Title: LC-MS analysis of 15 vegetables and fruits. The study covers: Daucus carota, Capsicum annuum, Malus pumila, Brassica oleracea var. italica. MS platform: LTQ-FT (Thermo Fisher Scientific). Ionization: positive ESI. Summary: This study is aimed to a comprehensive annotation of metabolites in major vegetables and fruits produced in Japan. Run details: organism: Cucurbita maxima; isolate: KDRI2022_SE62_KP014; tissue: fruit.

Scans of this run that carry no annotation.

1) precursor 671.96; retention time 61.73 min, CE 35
247.00;9
265.90;13
286.87;24
323.39;7
370.33;7
373.30;13
386.27;17
418.31;17
422.81;9
433.19;7
460.75;9
499.31;13
509.22;24
515.42;21
539.39;16
552.66;40
602.10;15
625.80;22
639.17;56
640.07;16
653.25;100
654.36;30

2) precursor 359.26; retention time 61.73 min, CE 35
210.84;3
265.22;6
269.17;3
283.14;3
313.15;4
315.11;4
323.30;12
341.16;100

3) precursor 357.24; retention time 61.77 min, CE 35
315.63;4
321.23;7
339.28;100

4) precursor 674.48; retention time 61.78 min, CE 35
267.10;9
330.85;13
383.26;8
450.19;12
505.32;19
508.57;10
527.38;14
532.54;8
547.24;18
556.22;14
575.74;9
602.40;9
608.86;46
620.41;32
629.57;8
638.77;19
639.39;32
648.83;14
656.17;100
656.94;57
664.92;29
665.53;68

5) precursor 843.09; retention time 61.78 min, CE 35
251.00;36
330.49;40
631.14;33
643.93;56
663.65;18
697.53;35
743.43;23
754.29;19
777.64;21
796.56;34
825.42;81
828.73;100

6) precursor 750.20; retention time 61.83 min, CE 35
234.59;20
534.28;10
587.41;18
592.17;25
675.22;28
688.32;19
689.98;38
705.50;28
723.64;44
732.20;100
737.11;34

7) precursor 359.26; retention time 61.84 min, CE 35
251.11;5
265.26;5
270.92;3
323.31;18
341.23;100
342.05;3

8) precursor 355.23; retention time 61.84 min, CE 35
243.20;3
261.08;3
267.04;3
294.98;4
313.85;33
319.16;7
331.65;4
337.13;100

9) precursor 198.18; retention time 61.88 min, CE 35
66.87;19
68.82;51
70.90;13
71.83;18
78.80;29
80.84;55
82.83;99
85.93;32
92.96;55
94.92;58
96.85;100
100.00;43
106.96;53
110.97;35
113.84;27
120.96;64
124.93;27
128.04;32
134.99;13
156.10;14
163.11;15
180.09;36

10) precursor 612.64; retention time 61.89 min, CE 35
240.43;18
267.14;14
286.28;11
288.68;16
293.03;41
296.49;13
325.30;16
341.17;34
345.06;16
350.05;11
401.39;13
409.19;26
432.10;15
450.07;18
451.24;14
508.19;11
511.74;24
551.47;15
568.24;15
576.06;36
593.99;16
595.33;100

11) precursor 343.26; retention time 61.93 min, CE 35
307.26;4
325.20;100

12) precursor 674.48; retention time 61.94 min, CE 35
199.14;57
276.80;32
305.10;42
399.32;26
408.55;18
468.43;21
496.19;61
512.24;14
524.88;88
528.34;91
553.12;100
567.39;28
614.39;94
619.88;29
624.13;49
628.30;56
633.70;26
638.26;62
642.24;33
656.33;43
659.53;87
666.06;76

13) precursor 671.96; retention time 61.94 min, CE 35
227.12;20
271.24;60
352.17;31
361.30;55
386.04;19
436.31;17
441.14;18
445.83;81
453.10;19
497.44;26
500.50;68
509.49;28
523.54;85
533.02;18
549.52;100
590.19;48
609.95;18
611.25;46
634.91;21
653.34;25
654.94;38
662.09;80

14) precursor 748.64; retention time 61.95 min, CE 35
311.31;39
362.30;36
369.93;12
538.22;15
540.14;13
550.71;25
577.82;54
660.49;100
686.66;58
699.07;81
711.87;36
719.42;84
730.02;31

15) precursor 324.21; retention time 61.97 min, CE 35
268.13;100

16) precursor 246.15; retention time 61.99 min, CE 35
141.95;7
200.11;10
229.09;100

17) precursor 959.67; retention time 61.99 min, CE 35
677.39;15
699.66;97
747.64;25
807.66;100
862.75;37
941.22;35

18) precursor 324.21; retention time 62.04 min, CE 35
212.06;4
268.12;100

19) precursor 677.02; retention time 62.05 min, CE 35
261.17;13
326.47;17
370.95;19
381.60;15
446.02;19
450.28;24
455.01;14
518.57;17
524.42;19
547.06;13
553.20;35
556.29;43
569.31;43
586.44;15
594.74;20
603.08;18
635.50;56
638.83;30
640.96;36
653.53;16
658.79;100
659.60;70

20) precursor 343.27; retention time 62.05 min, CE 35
307.10;4
325.21;100

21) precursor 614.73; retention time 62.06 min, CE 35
277.04;59
295.28;90
296.16;57
298.01;67
382.29;45
392.83;55
428.23;64
431.52;59
485.21;58
486.33;47
496.52;63
528.18;82
541.32;78
555.27;67
561.83;71
567.96;98
578.18;86
582.46;67
583.31;39
596.26;69
597.27;100
599.12;87

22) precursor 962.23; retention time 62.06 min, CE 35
319.19;23
544.14;12
719.22;26
781.52;35
917.83;14
938.99;100
943.97;27
953.95;22

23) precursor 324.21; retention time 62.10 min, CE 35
212.08;3
268.14;100

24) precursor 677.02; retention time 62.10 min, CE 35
240.93;6
254.94;9
288.08;5
397.18;5
425.22;14
430.75;13
505.37;12
514.22;13
529.24;7
547.10;11
578.72;17
582.49;9
591.36;43
617.94;68
627.48;18
630.93;23
644.53;44
646.17;16
653.20;9
656.08;11
656.98;24
658.68;100

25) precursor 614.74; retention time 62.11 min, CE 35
192.96;11
264.75;16
273.01;27
299.20;36
351.09;20
356.47;11
409.35;14
427.17;14
428.36;13
453.08;19
485.12;30
499.22;48
502.77;24
525.84;44
535.18;11
539.49;11
541.44;11
569.61;56
570.45;14
596.19;100
597.23;38
598.64;24

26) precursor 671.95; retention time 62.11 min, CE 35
229.17;21
301.19;21
312.34;20
353.31;17
376.37;39
411.23;39
431.22;15
441.57;14
448.69;21
479.29;24
497.17;14
523.18;33
544.69;17
600.07;41
608.59;19
612.44;19
621.66;92
639.24;21
645.91;24
653.30;100
654.57;61
662.83;26

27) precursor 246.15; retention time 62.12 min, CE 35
142.04;9
200.02;11
204.98;5
229.05;100

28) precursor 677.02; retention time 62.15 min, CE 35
399.36;43
419.13;51
445.41;23
475.44;42
481.30;41
482.28;29
495.95;45
518.20;25
537.12;31
562.24;29
595.61;22
596.81;43
620.81;26
627.30;29
635.29;29
639.17;21
641.17;100
642.06;37
644.43;77
657.92;34
659.27;65
662.11;42

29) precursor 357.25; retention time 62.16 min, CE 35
245.22;3
283.12;3
315.84;6
321.27;7
339.21;100

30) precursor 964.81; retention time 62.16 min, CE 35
634.12;34
640.49;27
695.49;52
928.26;100
937.12;26
946.89;53

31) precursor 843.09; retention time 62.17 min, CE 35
423.30;54
524.31;21
541.29;13
583.86;35
590.27;68
644.04;25
645.39;50
681.23;43
727.27;38
740.62;73
746.38;34
747.23;69
769.15;100
787.30;82
792.88;31
806.01;58
823.10;46
824.57;80
826.63;36

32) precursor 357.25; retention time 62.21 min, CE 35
245.16;5
263.05;3
283.21;4
315.96;6
321.15;9
339.20;100

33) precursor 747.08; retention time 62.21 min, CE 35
293.38;56
328.75;17
398.48;23
409.02;23
498.75;31
540.33;58
584.29;96
602.13;15
667.03;31
673.46;77
683.44;31
687.07;44
710.64;38
711.30;26
714.23;63
716.98;40
718.72;88
723.33;25
728.35;100
729.32;31

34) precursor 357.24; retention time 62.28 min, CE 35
245.23;4
315.69;5
321.29;8
339.21;100

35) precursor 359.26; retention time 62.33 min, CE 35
134.87;3
149.23;3
251.06;5
271.14;5
313.03;4
317.92;8
323.32;17
341.21;100

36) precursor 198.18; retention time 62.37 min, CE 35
66.85;15
68.91;47
71.92;19
78.87;17
80.87;50
82.90;85
85.91;17
92.89;44
94.91;49
96.85;100
99.97;27
106.96;60
108.95;16
110.94;35
113.95;31
120.99;57
124.97;16
128.08;28
135.00;17
141.95;12
163.04;18
180.06;19

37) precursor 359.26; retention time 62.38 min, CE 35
251.21;8
271.06;4
299.34;5
313.06;4
315.75;4
317.89;7
323.19;11
338.66;4
341.17;100

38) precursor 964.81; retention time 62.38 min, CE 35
351.23;23
705.54;21
783.97;63
815.99;100
838.47;52
910.33;23
944.33;45
946.15;20

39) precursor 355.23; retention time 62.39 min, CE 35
225.11;4
261.26;4
267.06;4
309.19;4
313.72;34
319.03;8
327.07;4
331.62;5
337.26;100

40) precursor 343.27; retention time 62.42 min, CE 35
307.12;3
325.16;100

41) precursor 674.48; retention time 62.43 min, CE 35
229.16;24
245.19;39
265.93;16
270.96;49
292.15;16
342.94;42
359.04;57
362.30;19
408.16;70
422.62;91
478.48;52
562.89;37
584.18;38
598.29;28
628.02;16
631.16;81
637.92;53
640.78;46
655.97;73
656.87;100
657.55;87
674.08;84

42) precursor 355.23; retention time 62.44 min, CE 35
267.05;3
313.76;32
319.12;11
331.51;4
337.29;100

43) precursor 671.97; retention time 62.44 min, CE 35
194.82;32
267.01;37
276.97;23
321.27;34
366.26;30
398.99;29
423.17;35
430.38;21
466.90;22
489.52;24
491.01;24
512.54;21
536.37;48
565.32;39
573.67;40
594.11;54
599.86;26
626.10;62
639.14;84
652.95;60
653.82;28
654.76;100

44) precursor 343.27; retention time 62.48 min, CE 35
307.17;5
325.22;100

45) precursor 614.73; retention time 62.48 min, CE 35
251.15;12
294.90;15
301.16;12
324.14;17
360.06;24
377.29;12
385.11;10
402.06;12
435.31;10
456.05;10
468.47;30
493.12;12
526.64;12
539.78;20
541.65;18
547.06;16
568.46;16
573.79;11
579.02;20
595.98;97
597.11;100
614.63;38

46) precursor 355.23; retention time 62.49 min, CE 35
239.13;3
243.29;3
261.09;3
267.11;3
313.04;4
313.76;31
319.21;9
327.18;3
331.57;7
337.15;100

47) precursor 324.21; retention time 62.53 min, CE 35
212.05;3
268.13;100

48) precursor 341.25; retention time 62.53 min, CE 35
307.18;4
325.19;100

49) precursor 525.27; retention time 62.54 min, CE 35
251.28;37
277.09;95
295.22;25
298.03;26
337.17;16
385.09;46
420.14;16
437.26;31
444.63;21
445.25;100
462.90;27
463.53;38
466.97;26
467.63;21
479.28;29
488.99;79
498.42;22
502.58;38
506.52;68
507.26;95
513.02;17
525.13;28

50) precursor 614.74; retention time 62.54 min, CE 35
217.11;30
277.39;29
295.19;65
333.08;66
353.11;100
382.08;44
398.14;54
399.22;57
412.52;55
436.25;47
444.47;35
497.20;37
516.48;42
524.07;45
545.38;63
553.40;42
562.70;52
583.89;35
587.53;30
595.84;78
597.30;69
611.94;30

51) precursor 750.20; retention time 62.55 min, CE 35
325.92;20
361.27;85
389.13;20
439.33;61
501.04;42
502.24;39
530.30;43
569.62;20
585.19;97
587.12;14
593.87;47
602.75;27
652.39;19
679.62;38
692.03;62
714.51;20
718.11;16
719.90;100
721.27;66
731.34;28
731.95;94
732.97;41

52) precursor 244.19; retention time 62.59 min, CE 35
226.08;100

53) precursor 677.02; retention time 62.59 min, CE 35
237.42;46
398.30;29
431.92;32
491.87;32
533.43;50
538.26;29
553.50;33
563.08;27
573.21;48
596.00;35
599.16;35
603.21;31
618.20;97
626.08;60
628.93;44
630.87;54
639.55;33
644.09;45
654.14;71
657.14;62
658.49;100
659.45;91

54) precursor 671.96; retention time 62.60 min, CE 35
285.22;52
368.00;21
371.05;22
384.83;24
483.23;21
491.19;29
499.11;41
501.31;24
509.86;47
513.83;93
531.16;33
569.46;41
577.20;45
596.01;52
609.65;20
612.31;31
614.27;68
632.64;58
635.16;57
648.13;100
653.21;59
654.11;41

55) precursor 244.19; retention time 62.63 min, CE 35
226.08;100

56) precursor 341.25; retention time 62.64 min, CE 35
120.92;3
134.98;5
247.31;6
305.04;4
323.18;100

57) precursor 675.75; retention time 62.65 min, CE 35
226.99;23
283.39;14
307.18;60
474.10;18
500.14;19
508.61;36
515.39;13
522.39;65
540.45;20
552.33;88
570.49;29
573.52;14
577.06;15
599.48;37
614.82;16
617.24;16
627.33;24
630.95;31
632.86;23
643.24;88
657.44;100
666.52;16

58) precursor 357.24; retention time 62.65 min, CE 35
245.26;5
263.07;6
315.70;7
321.22;14
339.17;100

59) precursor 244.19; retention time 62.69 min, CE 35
226.07;100

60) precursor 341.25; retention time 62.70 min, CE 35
134.98;4
247.24;6
305.13;4
323.22;100

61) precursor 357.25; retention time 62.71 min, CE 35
315.66;5
321.21;9
339.18;100

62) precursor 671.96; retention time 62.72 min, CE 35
214.19;61
287.23;8
293.24;15
297.19;14
355.38;17
362.41;24
367.09;8
428.37;12
491.00;50
492.18;16
499.07;12
507.26;36
509.54;88
554.15;14
557.34;8
567.38;29
585.95;8
617.44;67
631.61;16
636.21;10
640.66;100
653.49;34

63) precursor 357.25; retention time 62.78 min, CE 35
310.94;5
321.15;7
339.16;100
